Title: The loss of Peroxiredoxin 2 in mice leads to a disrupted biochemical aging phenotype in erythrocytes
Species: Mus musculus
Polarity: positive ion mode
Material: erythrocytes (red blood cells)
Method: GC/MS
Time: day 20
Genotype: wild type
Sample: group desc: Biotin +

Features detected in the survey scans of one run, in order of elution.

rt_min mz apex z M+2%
17.19 179.0 6.2e4 - -
17.19 117.2 6.5e4 - -
17.19 266.1 6.1e4 - -
17.20 431.3 8.5e4 - -
17.21 343.1 1.4e5 - -
17.21 95.6 1.3e5 - -
17.21 401.1 9.4e4 - -
17.21 195.0 8.8e4 - -
17.21 269.0 7.0e4 - -
17.21 203.9 6.9e4 - -
17.21 415.2 8.7e4 - -
17.21 326.1 8.0e4 - -
17.21 163.0 6.2e4 - -
17.22 279.7 8.2e4 - -
17.22 249.0 7.9e4 - -
17.22 205.0 1.3e5 - -
17.22 59.1 8.9e4 - -
17.22 416.2 6.8e4 - -
17.24 132.8 1.8e5 - -
17.24 269.2 6.2e4 - -
17.24 280.5 2.0e5 - -
17.24 146.3 1.2e5 - -
17.24 249.4 5.9e4 - -
17.24 327.9 5.9e4 - -
17.25 190.7 1.7e5 - -
17.25 87.4 6.2e4 - -
17.26 220.2 7.3e4 - -
17.26 249.0 6.5e4 - -
17.27 264.9 1.1e5 - -
17.27 401.2 8.4e4 - -
17.27 210.2 8.2e4 - -
17.27 130.9 7.8e4 - -
17.28 119.3 7.6e4 - -
17.28 87.3 6.8e4 - -
17.28 97.0 7.4e4 - -
17.28 67.0 6.3e4 - -
17.28 71.1 6.0e4 - -
17.28 103.0 6.9e4 - -
17.29 267.2 1.4e5 - -
17.29 192.7 9.2e4 - -
17.29 190.1 7.0e4 - -
17.29 203.1 6.6e4 - -
17.30 72.2 1.3e5 - -
17.30 80.9 7.2e4 - -
17.31 205.6 2.4e5 - -
17.31 266.5 1.0e5 - -
17.31 177.0 8.9e4 - -
17.31 121.0 7.0e4 - -
17.31 203.7 6.6e4 - -
17.31 194.0 6.6e4 - -
17.32 249.2 1.1e5 - -
17.32 323.8 6.4e4 - -
17.33 149.1 1.1e5 - -
17.33 145.4 1.0e5 - -
17.33 328.2 6.1e4 - -
17.33 324.8 1.2e5 - -
17.33 135.1 1.1e5 - -
17.34 205.3 1.7e5 - -
17.34 78.1 6.3e4 - -
17.34 252.9 5.9e4 - -
17.34 354.8 9.0e4 - -
17.34 401.2 7.0e4 - -
17.35 190.5 1.1e5 - -
17.35 145.9 6.8e4 - -
17.35 313.1 6.2e4 - -
17.35 179.1 6.0e4 - -
17.35 220.7 6.0e4 - -
17.36 117.0 8.4e4 - -
17.36 88.0 5.9e4 - -
17.36 204.8 1.0e5 - -
17.36 161.1 6.1e4 - -
17.37 280.3 9.4e4 - -
17.37 71.1 6.1e4 - -
17.37 327.0 1.8e5 - -
17.38 76.3 7.7e4 - -
17.38 325.0 1.8e5 - -
17.38 81.2 8.4e4 - -
17.38 210.1 7.5e4 - -
17.38 134.1 6.3e4 - -
17.38 312.3 1.1e5 - -
17.38 119.3 8.6e4 - -
17.38 77.2 7.7e4 - -
17.39 311.0 2.4e5 - -
17.39 328.0 7.3e4 - -
17.39 310.0 6.1e4 - -
17.39 278.8 5.9e4 - -
17.39 179.1 5.9e4 - -
17.39 311.4 2.6e5 - -
17.39 414.8 9.3e4 - -
17.39 222.1 7.0e4 - -
17.40 429.1 1.8e5 - -
17.40 131.1 6.6e4 - -
17.40 96.8 9.0e4 - -
17.40 132.2 7.2e4 - -
17.40 115.1 6.6e4 - -
17.41 339.6 9.0e4 - -
17.41 340.6 1.3e5 - -
17.41 55.1 6.8e4 - -
17.41 194.2 6.1e4 - -
17.42 119.0 8.6e4 - -
17.42 355.2 1.8e5 - -
17.42 265.4 5.9e4 - -
17.43 415.1 9.2e4 - -
17.43 78.1 6.5e4 - -
17.43 135.1 1.0e5 - -
17.43 190.4 9.0e4 - -
17.43 268.7 7.7e4 - -
17.43 503.3 6.5e4 - -
17.44 133.1 2.8e5 - -
17.44 251.1 7.7e4 - -
17.44 430.4 7.6e4 - -
17.44 221.3 1.2e5 - -
17.44 69.0 6.6e4 - -
17.44 401.4 5.9e4 - -
17.45 431.1 7.6e4 - -
17.45 205.8 1.6e5 - -
17.46 163.2 7.0e4 - -
17.46 283.4 6.9e4 - -
17.46 220.4 6.8e4 - -
17.46 284.1 6.0e4 - -
17.46 279.0 6.3e4 - -
17.46 295.4 5.9e4 - -
17.46 176.7 8.1e4 - -
17.47 72.3 2.1e5 - -
17.47 146.6 1.3e5 - -
17.47 340.4 8.5e4 - -
17.47 266.2 7.7e4 - -
17.47 210.2 6.4e4 - -
17.49 146.2 1.1e5 - -
17.49 131.1 6.6e4 - -
17.50 269.2 8.3e4 - -
17.50 97.0 7.5e4 - -
17.50 117.0 7.0e4 - -
17.50 266.2 8.1e4 - -
17.50 95.2 6.2e4 - -
17.51 249.1 9.3e4 - -
17.51 179.1 6.5e4 - -
17.51 66.1 5.9e4 - -
17.51 177.0 1.3e5 1 -
17.51 192.2 1.0e5 - -
17.51 118.7 7.5e4 - -
17.52 205.7 1.5e5 - -
17.52 195.1 7.3e4 - -
17.52 161.2 6.0e4 - -
17.52 71.3 5.9e4 - -
17.53 205.3 1.5e5 - -
17.53 356.2 9.0e4 - -
17.53 149.2 1.1e5 - -
17.53 428.4 6.2e4 - -
17.53 55.1 8.1e4 - -
17.54 266.4 9.0e4 - -
17.54 401.1 7.1e4 - -
17.54 253.1 7.4e4 - -
17.55 91.2 6.2e4 - -
17.55 146.6 2.0e5 - -
17.55 400.0 8.1e4 - -
17.55 269.1 6.4e4 - -
17.56 96.6 8.1e4 - -
17.56 340.0 6.2e4 - -
17.56 118.3 7.6e4 - -
17.56 249.2 7.1e4 - -
17.57 280.4 1.4e5 - -
17.58 72.3 1.7e5 - -
17.58 340.5 1.1e5 - -
17.58 415.4 6.5e4 - -
17.58 343.1 1.2e5 - -
17.58 191.8 9.3e4 - -
17.58 356.2 5.9e4 - -
17.59 431.1 8.7e4 1 -
17.59 132.0 6.3e4 - -
17.59 428.8 8.7e4 - -
17.59 328.9 7.5e4 - -
17.60 324.3 6.4e4 - -
17.60 222.2 6.2e4 - -
17.60 134.7 6.1e4 - -
17.60 190.6 1.2e5 - -
17.60 97.1 9.8e4 - -
17.60 95.2 7.3e4 - -
17.60 117.3 6.1e4 - -
17.60 66.0 6.0e4 - -
17.61 148.4 8.5e4 - -
17.61 165.1 6.3e4 - -
17.61 326.1 7.2e4 - -
17.62 117.1 9.0e4 - -
17.62 430.4 6.6e4 - -
17.62 72.3 1.8e5 - -
17.63 132.4 8.9e4 - -
17.63 339.1 8.9e4 - -
17.63 165.2 6.1e4 - -
17.64 195.1 6.8e4 - -
17.65 265.1 1.5e5 - -
17.65 328.3 6.8e4 - -
17.65 279.8 6.5e4 - -
17.65 206.1 2.6e5 - -
17.65 266.6 9.2e4 - -
17.65 269.1 8.9e4 - -
17.65 59.3 6.8e4 - -
17.65 329.1 6.5e4 - -
17.65 145.8 6.3e4 - -
17.66 205.4 1.2e5 - -
